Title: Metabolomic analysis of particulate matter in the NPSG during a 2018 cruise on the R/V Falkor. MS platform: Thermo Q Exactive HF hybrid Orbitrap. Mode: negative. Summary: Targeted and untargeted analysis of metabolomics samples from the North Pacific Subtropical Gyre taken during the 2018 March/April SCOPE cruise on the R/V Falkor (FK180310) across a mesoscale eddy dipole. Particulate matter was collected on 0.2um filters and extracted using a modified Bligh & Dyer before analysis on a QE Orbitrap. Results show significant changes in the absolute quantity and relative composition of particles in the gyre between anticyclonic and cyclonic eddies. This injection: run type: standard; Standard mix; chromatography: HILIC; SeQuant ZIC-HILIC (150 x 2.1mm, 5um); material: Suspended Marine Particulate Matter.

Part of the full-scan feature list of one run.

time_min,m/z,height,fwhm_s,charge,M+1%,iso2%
13.19,118.040,7.2e5,5,-,-,-
13.19,157.051,6.6e5,4,-,-,-
13.19,133.051,5.6e5,8,-,-,-
13.19,122.035,5.6e5,7,-,-,-
13.19,175.062,5.1e5,5,-,-,-
13.19,159.067,4.9e5,5,-,-,-
13.19,147.067,4.2e5,7,-,-,-
13.19,198.078,2.9e5,5,-,-,-
13.19,172.062,2.5e5,18,-,-,-
13.19,202.073,2.4e5,10,-,-,-
13.19,137.035,1.6e5,24,-,-,-
13.19,123.019,9.9e4,10,-,-,-
13.21,61.027,3.1e5,21,-,-,-
13.21,213.150,9.8e4,10,-,-,-
13.25,60.967,4.5e5,7,-,-,-
13.25,96.056,1.7e5,6,-,-,-
13.25,84.008,1.6e5,23,-,-,-
13.27,120.056,6.7e5,5,-,-,-
13.27,61.017,6.5e5,6,-,-,-
13.27,121.051,6.0e5,4,-,-,-
13.27,171.067,5.3e5,8,-,-,-
13.27,157.051,4.6e5,5,-,-,-
13.27,162.067,3.3e5,17,-,-,-
13.27,93.008,2.4e5,15,-,-,-
13.27,146.071,2.2e5,10,-,-,-
13.27,193.973,1.4e5,45,-,-,-
13.27,185.082,1.2e5,15,-,-,-
13.27,310.898,1.2e5,17,-,-,-
13.28,60.979,1.6e5,10,-,-,-
13.28,256.236,9.6e4,11,-,-,-
13.30,61.027,2.4e5,15,-,-,-
13.30,60.974,1.7e5,21,-,-,-
13.30,123.901,1.1e5,15,-,-,-
13.33,60.869,5.7e5,11,-,-,-
13.33,108.019,2.8e5,10,-,-,-
13.33,94.963,1.1e5,18,-,-,-
13.36,119.024,1.4e5,6,-,-,-
13.37,65.013,7.6e5,7,-,-,-
13.37,92.024,7.3e5,5,-,-,-
13.37,68.013,6.8e5,4,-,-,-
13.37,82.029,5.3e5,5,-,-,-
13.37,163.062,5.2e5,10,-,-,-
13.37,66.009,4.8e5,6,-,-,-
13.37,82.040,3.9e5,7,-,-,-
13.37,95.024,3.6e5,5,-,-,-
13.37,111.019,2.5e5,39,-,-,-
13.37,125.035,2.5e5,20,-,-,-
13.37,97.040,2.4e5,19,-,-,-
13.37,99.019,2.2e5,5,-,-,-
13.37,149.046,1.9e5,10,-,-,-
13.37,172.062,1.8e5,5,-,-,-
13.37,133.040,1.6e5,5,-,-,-
13.37,144.056,1.6e5,9,-,-,-
13.37,173.082,1.4e5,7,-,-,-
13.37,157.997,1.3e5,22,-,-,-
13.37,146.035,1.2e5,8,-,-,-
13.37,165.019,1.0e5,19,-,-,-
13.37,141.001,9.2e4,15,-,-,-
13.39,227.275,2.0e5,46,-,-,-
13.40,60.974,1.7e5,20,-,-,-
13.40,97.065,9.9e4,9,-,-,-
13.42,85.028,1.5e5,5,-,-,-
13.42,146.024,1.2e5,52,-,-,-
13.43,114.019,1.5e5,30,-,-,-
13.46,150.959,1.2e5,20,-,-,-
13.46,105.959,1.0e5,9,-,-,-
13.48,82.029,4.1e5,6,-,-,-
13.49,249.971,1.8e5,92,-,-,-
13.49,560.876,1.2e5,27,-,-,-
13.51,101.023,1.2e5,13,-,-,-
13.52,60.979,1.6e5,7,-,-,-
13.54,60.967,4.7e5,9,-,-,-
13.54,61.027,2.9e5,8,-,-,-
13.54,60.016,1.2e5,29,-,-,-
13.56,60.869,4.9e5,6,-,-,-
13.56,60.957,2.2e5,32,-,-,-
13.56,60.975,1.4e5,8,-,-,-
13.56,85.028,1.2e5,9,-,-,-
13.57,61.017,6.9e5,9,-,-,-
13.57,60.947,2.4e5,55,-,-,-
13.57,403.556,8.8e4,5,-,-,-
13.59,60.967,6.1e5,6,-,-,-
13.59,82.040,3.7e5,39,-,-,-
13.59,65.997,3.6e5,26,-,-,-
13.60,259.023,5.8e5,20,-,-,-
13.60,149.962,8.5e4,8,-,-,-
13.62,94.004,1.2e5,11,-,-,-
13.63,213.149,7.9e4,11,-,-,-
13.65,213.073,1.6e5,13,-,-,-
13.66,131.035,6.0e5,9,-,-,-
13.66,82.029,5.9e5,10,-,-,-
13.66,190.073,2.1e5,9,-,-,-
13.66,96.056,1.9e5,7,-,-,-
13.66,161.046,1.9e5,38,-,-,-
13.66,149.008,1.8e5,48,-,-,-
13.66,184.062,1.7e5,11,-,-,-
13.66,146.035,1.7e5,5,-,-,-
13.66,165.077,1.4e5,14,-,-,-
13.66,228.089,1.3e5,15,-,-,-
13.68,148.051,6.7e5,19,-,-,-
13.68,68.013,6.5e5,5,-,-,-
13.68,121.051,4.3e5,9,-,-,-
13.68,107.024,3.6e5,7,-,-,-
13.68,133.051,3.6e5,6,-,-,-
13.68,160.051,2.0e5,24,-,-,-
13.68,99.019,1.6e5,25,-,-,-
13.68,96.008,1.4e5,5,-,-,-
13.68,135.056,1.0e5,5,-,-,-
13.68,89.023,9.8e4,6,-,-,-
13.69,120.056,5.8e5,25,-,-,-
13.69,122.035,4.5e5,6,-,-,-
13.69,159.067,3.8e5,6,-,-,-
13.69,111.055,3.6e5,7,-,-,-
13.69,93.008,2.8e5,24,-,-,-
13.69,90.009,2.5e5,11,-,-,-
13.69,61.027,2.3e5,28,-,-,-
13.69,119.024,2.0e5,6,-,-,-
13.69,61.009,1.5e5,25,-,-,-
13.69,60.979,1.5e5,21,-,-,-
13.69,191.057,1.2e5,36,-,-,-
13.69,108.056,1.2e5,5,-,-,-
13.69,138.030,1.1e5,6,-,-,-
13.71,118.040,5.5e5,29,-,-,-
13.71,130.040,4.8e5,5,-,-,-
13.71,171.067,4.8e5,9,-,-,-
13.71,157.051,4.6e5,23,-,-,-
13.71,147.067,2.6e5,15,-,-,-
13.71,144.056,2.3e5,28,-,-,-
13.71,201.077,1.5e5,30,-,-,-
13.71,89.013,1.4e5,9,-,-,-
13.71,133.040,1.4e5,24,-,-,-
13.72,61.017,5.8e5,7,-,-,-
13.75,61.036,2.2e5,24,-,-,-
13.75,560.876,9.2e4,5,-,-,-
13.75,134.960,9.2e4,18,-,-,-
13.75,100.039,8.8e4,10,-,-,-
13.77,66.009,6.4e5,10,-,-,-
13.77,92.024,5.8e5,19,-,-,-
13.77,108.019,2.5e5,20,-,-,-
13.78,121.040,2.3e5,24,-,-,-
13.78,138.066,2.2e5,38,-,-,-
13.78,60.974,2.0e5,28,-,-,-
13.78,114.019,1.8e5,23,-,-,-
13.78,139.050,1.2e5,21,-,-,-
13.78,105.959,1.1e5,12,-,-,-
13.78,129.018,9.0e4,12,-,-,-
13.80,227.278,2.0e5,18,-,-,-
13.80,171.138,1.3e5,13,-,-,-
13.80,150.959,1.3e5,7,-,-,-
13.80,403.556,1.2e5,6,-,-,-
13.80,193.973,9.3e4,11,-,-,-
13.81,277.129,1.5e5,15,-,-,-
13.81,96.008,1.3e5,5,-,-,-
13.83,81.045,4.6e5,28,-,-,-
13.83,117.003,1.6e5,8,-,-,-
13.83,127.039,1.3e5,20,-,-,-
13.83,117.018,1.0e5,5,-,-,-
13.83,140.046,9.6e4,14,-,-,-
13.84,61.027,2.7e5,5,-,-,-
13.84,108.056,1.3e5,6,-,-,-
13.86,227.274,1.8e5,10,-,-,-
13.86,96.056,1.7e5,25,-,-,-
13.86,210.078,8.4e4,11,-,-,-
13.87,60.870,5.8e5,18,-,-,-
13.87,125.035,2.2e5,15,-,-,-
13.87,75.008,2.1e5,36,-,-,-
13.87,194.930,1.6e5,37,-,-,-
13.87,107.037,1.3e5,7,-,-,-
13.87,138.030,9.8e4,7,-,-,-
13.87,156.942,8.8e4,29,-,-,-
13.89,172.062,2.1e5,40,-,-,-
13.89,252.921,1.4e5,8,-,-,-
13.89,135.982,1.2e5,23,-,-,-
13.89,96.969,1.1e5,5,-,-,-
13.90,61.003,2.7e5,11,-,-,-
13.90,85.028,1.3e5,18,-,-,-
13.90,109.941,9.9e4,11,-,-,-
13.92,152.046,1.8e5,23,-,-,-
13.92,150.030,1.7e5,6,-,-,-
13.92,61.008,1.6e5,14,-,-,-
13.92,123.019,1.3e5,8,-,-,-
13.92,61.009,1.2e5,7,-,-,-
13.92,191.093,8.2e4,7,-,-,-
13.93,107.043,3.7e5,15,-,-,-
13.93,186.078,3.3e5,15,-,-,-
13.93,95.024,3.2e5,31,-,-,-
13.93,97.040,2.4e5,13,-,-,-
13.93,98.955,2.2e5,36,-,-,-
13.93,202.073,1.9e5,10,-,-,-
13.93,160.062,1.4e5,6,-,-,-
13.93,110.043,1.4e5,36,-,-,-
13.93,135.055,1.2e5,18,-,-,-
13.93,156.056,1.2e5,8,-,-,-
13.93,213.088,9.0e4,7,-,-,-
13.96,136.939,5.8e5,36,-,-,-
13.96,165.019,7.7e4,7,-,-,-
13.99,61.002,3.9e5,16,-,-,-
14.01,219.088,9.1e4,8,-,-,-
14.03,61.010,1.4e5,9,-,-,-
14.03,100.039,1.1e5,16,-,-,-
